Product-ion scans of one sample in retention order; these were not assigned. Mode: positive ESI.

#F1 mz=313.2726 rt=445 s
data <- data.frame(mz = c(71.088, 85.104, 91.055, 95.085, 121.030, 137.130, 149.023, 205.087, 205.101, 239.236, 313.277),
  intensity = c(96, 82, 615, 107, 55, 81, 999, 189, 57, 46, 618))

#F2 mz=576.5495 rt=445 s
data <- data.frame(mz = c(133.086, 149.024, 151.097, 159.066, 195.123, 280.163, 313.272, 319.283, 377.331, 381.304, 518.368, 518.448, 518.513, 576.554),
  intensity = c(96, 75, 337, 49, 407, 44, 114, 36, 35, 85, 67, 35, 602, 999))

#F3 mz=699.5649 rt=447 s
data <- data.frame(mz = c(59.064, 663.494, 679.355, 679.465, 699.564),
  intensity = c(147, 999, 71, 522, 461))

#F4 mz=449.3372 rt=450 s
data <- data.frame(mz = c(59.064, 366.265, 449.340),
  intensity = c(999, 173, 216))

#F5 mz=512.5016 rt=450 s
data <- data.frame(mz = c(133.085, 149.023, 195.133, 256.263, 279.086, 283.261, 327.208, 337.274, 366.225, 366.264, 380.269, 449.339, 495.487, 512.500),
  intensity = c(29, 24, 28, 149, 38, 130, 38, 37, 23, 167, 63, 368, 43, 999))

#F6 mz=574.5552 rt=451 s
data <- data.frame(mz = c(149.024, 205.085, 250.251, 256.265, 262.253, 279.160, 280.264, 283.262, 366.265, 449.335, 512.503, 556.539, 574.553),
  intensity = c(45, 34, 33, 27, 368, 71, 50, 28, 24, 58, 213, 71, 999))

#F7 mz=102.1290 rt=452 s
data <- data.frame(mz = c(60.048, 60.084, 102.129),
  intensity = c(685, 298, 999))

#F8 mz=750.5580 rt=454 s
data <- data.frame(mz = c(88.113, 721.504, 750.553),
  intensity = c(104, 369, 999))

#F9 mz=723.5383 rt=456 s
data <- data.frame(mz = c(59.064, 439.206, 495.265, 551.328, 607.390, 663.453, 685.436),
  intensity = c(73, 71, 251, 233, 260, 836, 999))

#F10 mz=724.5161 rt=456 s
data <- data.frame(mz = c(439.203, 495.261, 551.325, 552.327, 607.387, 608.385, 663.452, 664.452, 685.434, 724.514),
  intensity = c(49, 312, 315, 56, 403, 124, 999, 599, 663, 615))

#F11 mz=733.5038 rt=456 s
data <- data.frame(mz = c(71.063, 495.266, 496.272, 551.325, 552.330, 592.569, 607.394, 608.398, 663.451, 664.457, 685.434, 723.509, 724.517, 733.504),
  intensity = c(58, 120, 52, 155, 87, 113, 221, 170, 596, 660, 327, 999, 596, 185))

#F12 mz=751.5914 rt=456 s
data <- data.frame(mz = c(88.114, 89.117, 495.265, 551.331, 592.573, 607.389, 608.396, 663.447, 664.448, 685.437, 723.512, 724.511, 733.512, 733.577),
  intensity = c(999, 164, 112, 164, 253, 237, 169, 624, 727, 327, 975, 728, 424, 662))

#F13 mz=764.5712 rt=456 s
data <- data.frame(mz = c(102.129, 579.530, 663.452, 723.514, 751.560, 764.576),
  intensity = c(90, 62, 100, 51, 999, 798))

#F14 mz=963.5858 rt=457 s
data <- data.frame(mz = c(184.073, 685.431, 788.617, 813.682, 844.672, 866.663, 963.573),
  intensity = c(198, 291, 78, 647, 170, 999, 252))

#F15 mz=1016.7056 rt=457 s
data <- data.frame(mz = c(184.074, 301.141, 685.432, 788.625, 813.685, 844.680, 866.663, 963.583, 963.724, 1016.712),
  intensity = c(127, 25, 433, 44, 389, 107, 578, 201, 69, 999))

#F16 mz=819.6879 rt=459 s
data <- data.frame(mz = c(184.074, 626.581, 750.578, 761.587, 790.634, 809.651, 819.681),
  intensity = c(200, 102, 186, 40, 52, 676, 999))

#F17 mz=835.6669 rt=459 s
data <- data.frame(mz = c(184.074, 652.599, 750.578, 761.589, 776.593, 809.647, 819.680, 835.660),
  intensity = c(53, 97, 10, 10, 187, 47, 239, 999))

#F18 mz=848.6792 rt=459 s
data <- data.frame(mz = c(184.074, 651.533, 652.598, 776.592, 790.631, 792.554, 835.664),
  intensity = c(137, 225, 103, 184, 999, 159, 670))

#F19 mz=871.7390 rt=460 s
data <- data.frame(mz = c(184.074, 651.535, 790.631, 792.554, 813.677, 835.665, 848.644),
  intensity = c(124, 229, 999, 141, 300, 148, 504))

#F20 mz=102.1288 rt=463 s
data <- data.frame(mz = c(58.068, 60.048, 60.084, 102.129),
  intensity = c(32, 557, 293, 999))

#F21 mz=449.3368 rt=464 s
data <- data.frame(mz = c(59.064, 149.024, 167.034, 279.160, 391.284, 449.341),
  intensity = c(400, 999, 79, 60, 217, 140))

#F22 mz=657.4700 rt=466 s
data <- data.frame(mz = c(264.269, 282.281, 324.327, 534.523, 552.537, 552.643),
  intensity = c(999, 300, 64, 448, 640, 56))

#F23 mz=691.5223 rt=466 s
data <- data.frame(mz = c(264.268, 282.279, 301.142, 324.329, 413.264, 534.527, 552.535, 552.631, 579.532, 657.497, 657.578, 677.478, 677.587, 691.525),
  intensity = c(535, 128, 394, 76, 999, 339, 479, 64, 212, 216, 60, 66, 164, 481))

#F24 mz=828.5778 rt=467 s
data <- data.frame(mz = c(392.293, 415.318, 665.587, 806.616, 828.584),
  intensity = c(65, 180, 103, 999, 457))

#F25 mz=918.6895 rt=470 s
data <- data.frame(mz = c(184.073, 633.583, 641.587, 774.598, 782.594, 796.578, 835.608, 842.661, 918.694),
  intensity = c(371, 160, 81, 145, 200, 147, 928, 999, 911))

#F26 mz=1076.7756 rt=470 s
data <- data.frame(mz = c(184.074, 857.644, 981.636, 1018.723, 1040.710, 1076.777),
  intensity = c(48, 142, 163, 999, 462, 381))

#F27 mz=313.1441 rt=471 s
data <- data.frame(mz = c(55.059, 57.073, 71.086, 81.068, 83.088, 91.056, 123.116, 149.024, 179.106, 205.088, 235.169, 257.240, 257.257, 313.141),
  intensity = c(56, 125, 76, 58, 74, 410, 45, 999, 211, 230, 704, 147, 55, 102))

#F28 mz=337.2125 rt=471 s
data <- data.frame(mz = c(59.063, 149.024, 205.086, 235.168, 313.275),
  intensity = c(999, 200, 53, 140, 510))

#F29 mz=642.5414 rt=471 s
data <- data.frame(mz = c(149.023, 235.173, 240.269, 293.233, 311.238, 313.274, 337.209, 385.273, 609.527, 625.517, 627.537, 642.539),
  intensity = c(69, 134, 64, 73, 52, 392, 64, 999, 54, 82, 479, 515))

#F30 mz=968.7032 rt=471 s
data <- data.frame(mz = c(184.074, 264.270, 385.274, 604.602, 627.547, 628.531, 766.660, 784.587, 784.658, 813.680, 968.709),
  intensity = c(277, 52, 54, 144, 53, 64, 291, 215, 143, 999, 197))

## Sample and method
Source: Mus musculus
Material: retinal tissue
Time: 1 year old
Sex: male
Method: QTOF positive mode
Title: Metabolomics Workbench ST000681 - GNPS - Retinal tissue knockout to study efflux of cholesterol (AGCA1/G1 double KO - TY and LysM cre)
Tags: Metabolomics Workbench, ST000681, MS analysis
